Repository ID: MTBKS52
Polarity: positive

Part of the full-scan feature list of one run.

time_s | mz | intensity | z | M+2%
719 | 101.508 | 1.0e1 | - | -
719 | 620.279 | 2.3e1 | - | -
720 | 619.302 | 6.9e1 | - | -
721 | 112.975 | 8.0e0 | - | -
721 | 459.336 | 5.9e1 | - | -
721 | 140.957 | 2.5e1 | - | -
722 | 650.217 | 3.3e1 | - | -
723 | 655.192 | 8.1e0 | - | -
723 | 291.258 | 6.2e1 | - | -
723 | 616.461 | 2.4e1 | - | -
723 | 102.511 | 6.6e0 | - | -
724 | 371.284 | 8.3e1 | - | -
724 | 101.070 | 1.2e1 | - | -
724 | 692.260 | 8.1e0 | - | -
724 | 528.414 | 1.1e2 | - | -
724 | 597.310 | 7.7e1 | - | -
724 | 139.993 | 7.4e1 | - | -
724 | 349.297 | 4.6e1 | - | -
724 | 269.216 | 3.7e1 | - | -
725 | 167.988 | 9.1e0 | - | -
725 | 433.246 | 5.0e1 | - | -
725 | 441.365 | 4.8e1 | - | -
725 | 143.969 | 4.5e1 | - | -
725 | 112.524 | 2.4e1 | - | -
725 | 620.298 | 1.3e1 | - | -
725 | 114.970 | 6.5e0 | - | -
726 | 182.973 | 6.4e1 | - | -
726 | 366.331 | 8.4e1 | - | -
726 | 397.336 | 3.5e1 | - | -
726 | 520.326 | 6.1e0 | - | -
727 | 410.356 | 9.6e1 | - | -
727 | 291.260 | 8.8e1 | - | -
727 | 113.968 | 5.7e1 | - | -
727 | 485.390 | 4.4e1 | - | -
727 | 128.954 | 3.4e1 | - | -
727 | 100.017 | 1.7e1 | - | -
727 | 161.093 | 1.1e1 | - | -
727 | 677.372 | 2.2e1 | - | -
727 | 532.386 | 2.1e1 | - | -
728 | 423.343 | 1.0e2 | - | -
728 | 141.003 | 3.2e1 | - | -
728 | 117.956 | 1.8e1 | - | -
728 | 295.230 | 1.1e1 | - | -
728 | 102.506 | 6.1e0 | - | -
729 | 141.964 | 7.8e1 | - | -
730 | 141.967 | 8.4e1 | - | -
730 | 353.301 | 7.1e0 | - | -
731 | 130.976 | 2.9e1 | - | -
731 | 499.366 | 2.3e1 | - | -
731 | 241.900 | 2.3e1 | - | -
731 | 542.403 | 9.1e0 | - | -
731 | 530.230 | 8.1e0 | - | -
731 | 124.949 | 7.1e0 | - | -
731 | 433.250 | 8.5e1 | - | -
732 | 111.522 | 5.2e1 | - | -
732 | 393.333 | 3.7e1 | - | -
732 | 151.986 | 1.9e1 | - | -
733 | 243.891 | 1.8e1 | - | -
734 | 137.963 | 1.3e1 | - | -
734 | 490.167 | 9.5e0 | - | -
734 | 142.953 | 5.1e0 | - | -
734 | 186.973 | 4.1e1 | - | -
734 | 125.971 | 2.0e1 | - | -
735 | 182.974 | 6.3e1 | - | -
735 | 112.969 | 1.0e1 | - | -
735 | 518.327 | 7.4e1 | - | -
735 | 114.075 | 9.1e0 | - | -
735 | 524.797 | 7.3e0 | - | -
736 | 154.976 | 3.7e1 | - | -
736 | 108.966 | 1.5e1 | - | -
736 | 503.367 | 1.3e1 | - | -
736 | 114.016 | 6.7e0 | - | -
736 | 112.519 | 2.4e1 | - | -
736 | 297.145 | 1.9e1 | - | -
737 | 537.351 | 2.5e1 | - | -
737 | 240.100 | 2.3e1 | - | -
737 | 444.349 | 1.8e1 | - | -
737 | 100.012 | 1.6e1 | - | -
738 | 480.318 | 6.1e1 | - | -
738 | 184.996 | 4.9e1 | - | -
738 | 128.958 | 3.9e1 | - | -
738 | 153.971 | 9.7e0 | - | -
738 | 405.266 | 3.3e1 | - | -
739 | 449.285 | 3.8e1 | - | -
739 | 416.337 | 1.5e1 | - | -
739 | 534.356 | 9.1e0 | - | -
739 | 101.004 | 6.1e0 | - | -
739 | 283.223 | 1.8e1 | - | -
740 | 140.952 | 1.9e1 | - | -
740 | 101.068 | 1.8e1 | - | -
740 | 110.018 | 3.9e1 | - | -
740 | 489.146 | 1.6e1 | - | -
740 | 663.334 | 5.1e0 | - | -
741 | 143.966 | 5.2e1 | - | -
741 | 605.455 | 5.3e0 | - | -
742 | 158.972 | 5.8e1 | - | -
742 | 115.966 | 3.0e1 | - | -
742 | 196.002 | 1.5e1 | - | -
742 | 144.985 | 1.2e1 | - | -
743 | 110.022 | 5.3e1 | - | -
743 | 165.983 | 3.0e1 | - | -
743 | 517.372 | 1.8e1 | - | -
743 | 113.018 | 2.8e1 | - | -
744 | 242.884 | 5.1e0 | - | -
744 | 258.882 | 1.2e1 | - | -
744 | 100.957 | 8.7e0 | - | -
744 | 164.013 | 6.5e0 | - | -
744 | 188.985 | 3.0e0 | - | -
745 | 186.977 | 4.6e1 | - | -
745 | 113.966 | 5.5e1 | - | -
745 | 130.972 | 2.0e1 | - | -
746 | 165.992 | 3.7e1 | - | -
746 | 263.231 | 9.1e0 | - | -
746 | 102.096 | 5.1e0 | - | -
746 | 137.973 | 2.8e1 | - | -
746 | 109.027 | 5.1e0 | - | -
747 | 141.002 | 4.0e1 | - | -
747 | 110.975 | 7.5e0 | - | -
747 | 154.968 | 3.0e1 | - | -
747 | 644.486 | 5.1e0 | - | -
748 | 241.893 | 3.0e1 | - | -
748 | 471.127 | 4.1e0 | - | -
748 | 243.890 | 1.6e1 | - | -
749 | 158.970 | 6.3e1 | - | -
749 | 128.958 | 2.7e1 | - | -
749 | 600.478 | 2.2e1 | - | -
749 | 186.967 | 3.5e1 | - | -
749 | 114.078 | 1.0e1 | - | -
749 | 101.966 | 8.1e0 | - | -
749 | 112.093 | 4.0e0 | - | -
750 | 579.295 | 7.2e1 | - | -
750 | 108.965 | 1.9e1 | - | -
750 | 496.494 | 5.1e0 | - | -
750 | 184.992 | 6.0e1 | - | -
750 | 154.976 | 5.6e1 | - | -
750 | 481.303 | 2.1e1 | - | -
750 | 108.016 | 4.9e0 | - | -
752 | 139.996 | 7.8e1 | - | -
752 | 184.996 | 6.2e1 | - | -
752 | 111.903 | 6.1e0 | - | -
753 | 301.146 | 4.2e1 | - | -
753 | 115.969 | 3.0e1 | - | -
753 | 142.963 | 1.1e1 | - | -
753 | 579.303 | 7.7e1 | - | -
753 | 223.997 | 4.8e1 | - | -
753 | 556.450 | 3.4e1 | - | -
753 | 100.015 | 1.6e1 | - | -
754 | 143.968 | 5.7e1 | - | -
754 | 196.002 | 1.5e1 | - | -
754 | 178.999 | 1.1e1 | - | -
755 | 355.292 | 1.2e1 | - | -
755 | 263.254 | 1.4e1 | - | -
755 | 149.996 | 1.2e1 | - | -
755 | 304.879 | 4.1e0 | - | -
755 | 477.176 | 3.0e0 | - | -
756 | 512.422 | 6.2e1 | - | -
756 | 114.022 | 6.1e0 | - | -
757 | 111.524 | 5.6e1 | - | -
757 | 335.266 | 5.0e1 | - | -
757 | 580.321 | 3.3e1 | - | -
757 | 556.448 | 3.2e1 | - | -
757 | 113.018 | 3.3e1 | - | -
757 | 145.962 | 2.3e1 | - | -
757 | 108.962 | 2.0e1 | - | -
758 | 579.293 | 5.6e1 | - | -
758 | 163.992 | 1.4e1 | - | -
758 | 518.354 | 1.3e1 | - | -
759 | 140.953 | 2.8e1 | - | -
759 | 144.989 | 2.1e1 | - | -
759 | 303.888 | 7.1e0 | - | -
759 | 112.519 | 2.8e1 | - | -
759 | 117.966 | 1.4e1 | - | -
759 | 112.962 | 1.2e1 | - | -
759 | 101.088 | 8.1e0 | - | -
759 | 644.552 | 5.1e0 | - | -
760 | 113.968 | 5.5e1 | - | -
760 | 130.968 | 2.0e1 | - | -
760 | 145.957 | 1.9e1 | - | -
760 | 168.009 | 8.1e0 | - | -
760 | 272.888 | 6.1e0 | - | -
761 | 158.968 | 5.3e1 | - | -
761 | 113.517 | 6.1e0 | - | -
761 | 308.896 | 3.0e0 | - | -
761 | 327.258 | 8.8e0 | - | -
762 | 182.973 | 7.8e1 | - | -
762 | 115.969 | 3.6e1 | - | -
762 | 112.523 | 3.0e1 | - | -
762 | 137.982 | 1.1e1 | - | -
762 | 110.521 | 6.6e0 | - | -
762 | 566.314 | 6.1e0 | - | -
762 | 102.506 | 6.1e0 | - | -
762 | 184.993 | 6.6e1 | - | -
762 | 430.334 | 2.7e1 | - | -
762 | 109.971 | 7.1e0 | - | -
763 | 512.415 | 5.1e1 | - | -
763 | 186.976 | 4.3e1 | - | -
763 | 108.954 | 1.1e1 | - | -
763 | 146.989 | 1.1e1 | - | -
763 | 114.079 | 1.1e1 | - | -
763 | 600.492 | 9.1e0 | - | -
